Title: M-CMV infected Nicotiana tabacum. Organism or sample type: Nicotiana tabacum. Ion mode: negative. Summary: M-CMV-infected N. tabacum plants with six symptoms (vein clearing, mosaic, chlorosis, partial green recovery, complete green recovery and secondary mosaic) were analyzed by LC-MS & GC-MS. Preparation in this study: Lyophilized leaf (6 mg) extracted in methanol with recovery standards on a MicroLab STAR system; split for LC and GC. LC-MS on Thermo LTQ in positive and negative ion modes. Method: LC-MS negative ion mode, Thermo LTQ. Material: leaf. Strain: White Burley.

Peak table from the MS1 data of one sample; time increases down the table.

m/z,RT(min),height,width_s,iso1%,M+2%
630.3,5.80,8.5e3,2,24,-
687.3,5.80,8.0e3,3,-,-
641.2,5.81,1.0e5,3,52,17
395.0,5.81,4.0e4,2,-,-
640.3,5.81,1.6e4,2,-,-
635.8,5.81,1.1e4,5,-,-
351.6,5.81,9.5e3,4,-,-
517.6,5.81,2.8e4,15,42,-
659.7,5.81,2.7e4,14,-,-
659.0,5.81,2.2e4,2,-,-
405.5,5.81,1.9e4,28,-,-
653.4,5.81,1.7e4,3,46,-
666.9,5.81,8.7e3,6,-,-
652.7,5.81,7.7e3,7,-,-
345.4,5.82,5.4e5,36,23,-
445.5,5.82,2.0e5,44,34,14
301.0,5.82,6.1e4,1,17,-
227.3,5.82,3.4e4,2,-,-
789.6,5.82,2.7e4,23,61,-
660.7,5.82,2.0e4,14,-,-
373.6,5.82,9.8e3,4,-,-
773.5,5.83,2.0e4,3,-,-
671.4,5.84,1.7e4,4,29,-
397.2,5.84,1.5e4,4,-,-
712.6,5.84,1.2e4,3,-,-
400.1,5.84,7.0e5,4,-,-
135.0,5.84,2.7e5,3,5,3
91.0,5.84,2.3e5,3,7,-
432.8,5.84,6.3e4,4,40,8
398.2,5.84,4.0e4,3,-,-
375.0,5.84,3.7e4,5,23,14
418.1,5.84,3.6e4,3,-,-
916.6,5.84,1.5e4,3,62,-
689.3,5.84,1.4e4,6,70,27
918.5,5.84,1.0e4,5,-,-
400.9,5.85,4.6e6,3,15,-
357.1,5.85,2.4e6,3,21,3
715.2,5.85,8.8e5,3,47,16
356.4,5.85,4.6e5,3,-,-
714.4,5.85,1.8e5,3,-,-
432.5,5.85,8.2e4,4,31,6
375.2,5.85,3.9e4,4,22,13
419.0,5.85,3.8e4,3,-,-
393.3,5.85,3.0e4,3,-,-
431.1,5.85,2.0e4,3,-,-
167.1,5.85,1.5e4,3,-,-
802.9,5.85,1.4e4,4,68,-
394.2,5.85,1.4e4,4,-,-
396.2,5.85,1.1e4,5,-,-
788.9,5.85,1.1e4,8,-,-
672.2,5.85,1.1e4,3,-,-
702.0,5.85,1.1e4,3,-,-
760.7,5.86,3.1e4,47,57,-
703.3,5.86,2.6e4,4,38,26
874.8,5.86,2.0e4,46,72,-
762.7,5.86,1.4e4,2,-,-
670.8,5.86,1.1e4,3,-,-
353.7,5.86,7.9e3,3,-,-
448.6,5.86,7.7e3,19,-,-
828.4,5.86,7.7e3,4,-,-
418.6,5.87,4.4e4,5,41,18
513.3,5.87,1.7e4,5,34,-
417.4,5.87,1.7e4,6,-,-
918.0,5.87,1.3e4,2,66,-
916.9,5.87,1.3e4,2,-,-
640.7,5.87,8.1e3,2,-,-
745.3,5.87,3.2e5,6,44,-
744.7,5.88,4.7e4,4,-,-
788.5,5.89,1.1e4,3,-,-
559.6,5.89,8.4e4,19,49,21
940.6,5.89,1.9e4,18,-,-
873.7,5.89,1.8e4,40,-,-
106.8,5.89,1.8e4,44,-,-
518.6,5.89,1.2e4,18,-,-
647.9,5.89,1.0e4,6,-,-
787.7,5.89,8.1e3,5,-,-
759.7,5.90,5.4e4,23,-,-
648.8,5.90,2.5e4,19,45,-
923.0,5.91,8.3e3,2,-,-
556.1,5.92,1.7e4,2,16,-
570.1,5.92,1.4e4,2,-,-
480.4,5.93,1.4e5,2,35,9
542.0,5.93,5.1e4,2,26,-
353.1,5.93,2.2e4,2,-,-
397.1,5.93,2.2e4,2,29,-
279.4,5.93,8.0e3,2,-,-
396.5,5.94,1.4e4,3,-,-
669.5,5.95,1.4e4,5,-,-
297.4,5.95,8.9e3,3,-,-
599.4,5.97,8.2e4,2,38,7
173.0,5.98,2.7e4,54,-,-
746.7,5.99,1.1e4,4,-,-
527.5,6.00,1.3e4,2,44,15
383.5,6.00,1.1e4,3,27,-
723.6,6.00,1.0e4,6,44,-
396.8,6.01,3.0e4,3,-,-
353.2,6.01,1.6e4,2,-,-
279.5,6.01,8.5e3,2,24,-
397.3,6.01,1.4e4,3,35,23
352.6,6.01,1.0e4,3,-,-
748.4,6.02,1.6e4,6,-,-
562.7,6.02,8.9e3,9,-,-
356.4,6.02,8.3e3,6,-,-
843.6,6.03,2.8e4,6,49,25
778.4,6.05,9.7e3,10,-,-
837.7,6.06,2.3e5,3,47,19
393.4,6.07,1.8e4,3,43,-
671.5,6.07,2.7e4,6,48,22
695.6,6.07,2.2e4,5,43,18
776.8,6.08,7.9e3,4,-,-
743.5,6.09,3.8e4,5,39,-
936.8,6.10,2.7e4,5,-,-
254.5,6.10,1.6e4,2,-,-
924.3,6.10,8.2e3,8,-,-
759.1,6.11,9.4e3,4,-,-
937.5,6.12,1.1e5,8,78,-
719.6,6.12,2.9e4,7,-,-
821.7,6.12,1.1e4,10,50,-
721.7,6.12,9.8e3,8,-,-
94.9,6.12,8.0e3,22,-,-
373.0,6.13,1.7e5,3,21,4
329.1,6.13,9.6e4,3,22,-
255.3,6.13,8.0e4,3,-,-
372.4,6.13,3.4e4,3,-,-
328.5,6.13,2.7e4,1,-,-
135.0,6.13,2.3e4,3,-,-
371.5,6.13,9.6e3,2,-,-
311.4,6.14,3.7e4,2,23,-
923.4,6.14,1.5e4,12,59,-
720.6,6.15,1.4e4,8,-,-
280.4,6.19,2.3e4,2,32,-
355.9,6.19,1.1e4,1,-,-
817.7,6.21,1.6e5,4,43,18
329.1,6.22,1.1e6,2,20,-
255.4,6.22,5.4e5,2,17,1
372.2,6.22,2.4e5,2,-,-
659.2,6.22,1.8e5,2,-,-
328.4,6.22,1.6e5,3,-,-
135.0,6.22,1.4e5,2,6,-
91.0,6.22,1.1e5,2,-,-
371.3,6.22,6.2e4,3,-,-
404.5,6.22,4.3e4,3,-,-
675.0,6.22,1.2e4,2,57,-
889.2,6.22,1.1e4,4,76,-
365.3,6.22,7.7e3,2,-,-
167.1,6.22,7.7e3,5,-,-
372.9,6.23,2.1e6,2,16,3
793.7,6.23,1.2e5,3,42,17
658.6,6.23,3.9e4,2,-,-
370.9,6.23,2.7e4,3,-,-
390.4,6.23,1.9e4,2,-,-
391.1,6.23,1.2e4,2,-,-
888.8,6.23,9.7e3,3,-,-
923.1,6.23,9.6e3,2,-,-
913.5,6.23,1.4e4,4,65,23
787.7,6.24,1.3e4,3,62,-
133.0,6.25,8.0e3,38,-,-
144.9,6.27,4.6e4,12,-,-
228.8,6.27,8.0e3,8,-,-
92.2,6.48,1.0e4,13,-,-
